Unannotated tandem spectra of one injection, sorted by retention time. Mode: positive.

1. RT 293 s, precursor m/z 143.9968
ms2 = [(122.019,0.118),(121.966,0.055),(120.981,0.062),(102.970,0.117),(88.023,0.668),(84.960,0.500),(79.018,1.000),(70.013,0.120),(56.965,0.120)]

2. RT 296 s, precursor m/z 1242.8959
ms2 = [(426.322,0.295),(374.278,0.059),(373.274,0.659),(356.267,0.091),(355.264,1.000),(337.253,0.062)]

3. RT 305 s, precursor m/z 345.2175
ms2 = [(345.214,0.919),(330.037,0.186),(326.253,0.066),(303.167,0.075),(286.198,0.103),(285.196,1.000),(284.200,0.307),(219.077,0.177),(206.067,0.099),(205.060,0.080),(180.102,0.342),(172.038,0.076),(161.070,0.073),(147.055,0.275),(146.060,0.229),(124.075,0.065),(89.060,0.118),(85.029,0.460)]

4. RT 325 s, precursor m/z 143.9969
ms2 = [(122.019,0.069),(121.966,0.108),(120.981,0.044),(102.970,0.083),(88.023,0.665),(84.960,0.381),(79.018,1.000),(70.013,0.106),(56.965,0.123)]

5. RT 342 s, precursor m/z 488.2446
ms2 = [(447.219,0.115),(430.214,0.139),(429.209,0.864),(429.156,0.050),(427.194,0.139),(412.201,0.113),(411.198,1.000),(409.184,0.202),(184.074,0.047)]

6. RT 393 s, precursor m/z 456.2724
ms2 = [(456.268,1.000),(346.673,0.058),(301.118,0.071),(257.151,0.059),(133.984,0.054),(113.014,0.051),(87.045,0.055),(85.050,0.050)]

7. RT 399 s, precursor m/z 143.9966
ms2 = [(121.966,0.381),(102.970,0.043),(88.023,0.663),(84.960,0.151),(79.018,1.000),(70.013,0.121),(62.929,0.054),(56.965,0.101)]

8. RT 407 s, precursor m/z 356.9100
ms2 = [(288.922,0.204),(220.935,0.591),(90.977,1.000)]

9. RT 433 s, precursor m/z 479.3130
ms2 = [(479.310,1.000),(357.283,0.089),(216.923,0.070),(187.875,0.053),(173.950,0.050),(165.091,0.240),(162.993,0.059),(140.068,0.122),(129.988,0.101),(96.089,0.050),(90.976,0.091),(80.948,0.072)]

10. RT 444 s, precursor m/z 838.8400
ms2 = [(430.914,0.122),(362.926,0.176),(226.952,1.000),(158.964,0.510),(90.977,0.454)]

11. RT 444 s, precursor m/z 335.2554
ms2 = [(335.256,0.943),(226.951,0.247),(158.964,0.442),(90.977,1.000),(57.071,0.040)]

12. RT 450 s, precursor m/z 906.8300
ms2 = [(589.515,0.057),(430.917,0.075),(226.951,1.000),(158.964,0.438),(90.976,0.354)]

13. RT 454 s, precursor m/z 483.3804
ms2 = [(483.381,1.000),(440.257,0.092),(106.889,0.051),(64.978,0.054),(56.974,0.044),(50.058,0.050)]

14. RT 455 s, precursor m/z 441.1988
ms2 = [(374.214,0.113),(373.212,1.000),(158.964,0.130),(90.977,0.365)]

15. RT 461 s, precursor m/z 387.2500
ms2 = [(387.247,0.393),(328.229,0.096),(327.226,1.000),(150.058,0.155),(104.992,0.553),(104.053,0.048)]

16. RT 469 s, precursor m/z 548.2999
ms2 = [(140.068,0.110),(133.065,0.110),(119.086,1.000),(90.977,0.042)]

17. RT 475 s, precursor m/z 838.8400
ms2 = [(430.913,0.126),(362.927,0.174),(226.952,1.000),(158.964,0.551),(90.977,0.379)]

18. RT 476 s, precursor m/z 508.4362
ms2 = [(439.853,0.071),(427.356,0.073),(393.782,0.061),(304.896,0.073),(236.907,0.057),(226.952,0.118),(158.964,0.509),(129.988,0.209),(124.095,0.054),(112.091,0.054),(104.107,0.076),(90.977,1.000),(60.049,0.044)]

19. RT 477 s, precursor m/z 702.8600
ms2 = [(362.926,0.130),(294.939,0.051),(226.952,1.000),(158.964,0.537),(90.977,0.475)]

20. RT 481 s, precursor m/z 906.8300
ms2 = [(430.915,0.089),(362.928,0.179),(226.952,1.000),(158.964,0.585),(90.977,0.398)]

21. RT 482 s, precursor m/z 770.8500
ms2 = [(430.913,0.061),(362.926,0.132),(294.938,0.072),(226.952,1.000),(158.964,0.577),(90.977,0.527)]

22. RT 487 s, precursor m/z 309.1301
ms2 = [(309.130,1.000),(277.019,0.077),(90.976,0.311),(76.002,0.053)]

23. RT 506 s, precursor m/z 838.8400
ms2 = [(430.914,0.081),(362.927,0.149),(226.952,1.000),(158.964,0.506),(90.977,0.373)]

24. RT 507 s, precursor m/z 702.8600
ms2 = [(362.928,0.118),(226.952,1.000),(158.964,0.602),(90.977,0.495)]

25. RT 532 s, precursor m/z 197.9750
ms2 = [(129.988,0.600),(120.960,0.049),(96.992,0.040),(95.020,0.045),(90.976,0.072),(62.982,1.000)]

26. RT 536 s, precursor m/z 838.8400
ms2 = [(430.913,0.095),(362.926,0.199),(226.952,1.000),(158.964,0.602),(90.977,0.417)]

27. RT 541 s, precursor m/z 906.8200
ms2 = [(430.914,0.107),(362.926,0.177),(226.952,1.000),(226.931,0.050),(158.964,0.550),(90.977,0.316)]

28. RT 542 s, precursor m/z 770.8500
ms2 = [(362.927,0.155),(226.951,1.000),(158.964,0.568),(90.977,0.494)]

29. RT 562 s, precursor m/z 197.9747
ms2 = [(158.153,0.065),(129.988,0.833),(90.977,0.066),(62.982,1.000)]

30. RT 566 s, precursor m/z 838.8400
ms2 = [(430.912,0.046),(362.927,0.181),(226.972,0.053),(226.952,1.000),(158.964,0.569),(90.977,0.394)]

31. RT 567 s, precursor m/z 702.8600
ms2 = [(362.927,0.154),(226.952,1.000),(158.964,0.563),(90.977,0.547)]

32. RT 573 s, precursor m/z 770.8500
ms2 = [(430.913,0.054),(362.927,0.177),(294.940,0.041),(226.951,1.000),(158.964,0.546),(90.977,0.548)]

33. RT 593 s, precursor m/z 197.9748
ms2 = [(129.988,0.838),(90.977,0.045),(62.982,1.000)]

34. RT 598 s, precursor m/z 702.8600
ms2 = [(465.349,0.045),(384.326,0.042),(362.925,0.080),(294.938,0.050),(226.952,1.000),(158.964,0.439),(131.084,0.040),(90.977,0.528)]

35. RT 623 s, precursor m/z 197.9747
ms2 = [(129.988,1.000),(65.061,0.044),(62.982,0.963)]

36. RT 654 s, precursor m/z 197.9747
ms2 = [(129.988,0.988),(90.977,0.066),(62.982,1.000)]

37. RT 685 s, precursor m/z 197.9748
ms2 = [(129.988,0.827),(90.977,0.068),(62.982,1.000)]

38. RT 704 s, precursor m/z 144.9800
ms2 = [(144.982,0.045),(121.966,1.000),(103.956,0.104),(62.929,0.167)]

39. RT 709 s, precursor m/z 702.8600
ms2 = [(362.927,0.122),(226.952,1.000),(158.964,0.619),(90.977,0.567)]

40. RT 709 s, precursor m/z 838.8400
ms2 = [(430.913,0.095),(362.926,0.150),(226.952,1.000),(158.964,0.586),(90.977,0.491)]

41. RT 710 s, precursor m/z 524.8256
ms2 = [(320.864,0.508),(252.876,0.871),(184.889,1.000)]

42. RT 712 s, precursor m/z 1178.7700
ms2 = [(430.911,0.109),(362.926,0.122),(226.952,1.000),(158.964,0.479),(90.977,0.404)]

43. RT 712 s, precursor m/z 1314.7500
ms2 = [(1137.758,0.059),(780.696,0.055),(757.792,0.052),(664.268,0.044),(362.927,0.105),(226.952,1.000),(164.158,0.045),(158.964,0.338),(152.086,0.050),(90.976,0.305)]

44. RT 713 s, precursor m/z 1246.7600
ms2 = [(1123.355,0.044),(1044.284,0.043),(559.536,0.049),(522.642,0.048),(430.916,0.065),(362.925,0.068),(294.938,0.051),(228.886,0.041),(226.952,1.000),(158.964,0.430),(90.977,0.396)]

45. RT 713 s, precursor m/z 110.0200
ms2 = [(97.010,0.052),(96.009,0.125),(88.004,0.080),(87.004,1.000),(77.999,0.062)]

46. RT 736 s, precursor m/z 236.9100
ms2 = [(213.942,0.084),(213.923,0.324),(212.044,0.059),(192.897,0.068),(190.988,0.544),(172.977,0.657),(153.079,0.064),(149.962,0.076),(147.932,0.072),(144.982,0.065),(126.972,0.129),(90.977,1.000),(87.044,0.082),(84.960,0.157),(66.054,0.055),(62.959,0.058)]

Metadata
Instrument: Q Exactive
Preparation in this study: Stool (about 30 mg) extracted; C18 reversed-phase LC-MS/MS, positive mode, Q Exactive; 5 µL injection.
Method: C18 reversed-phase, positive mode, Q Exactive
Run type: pooled QC
Data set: SEED - Hyperbaric
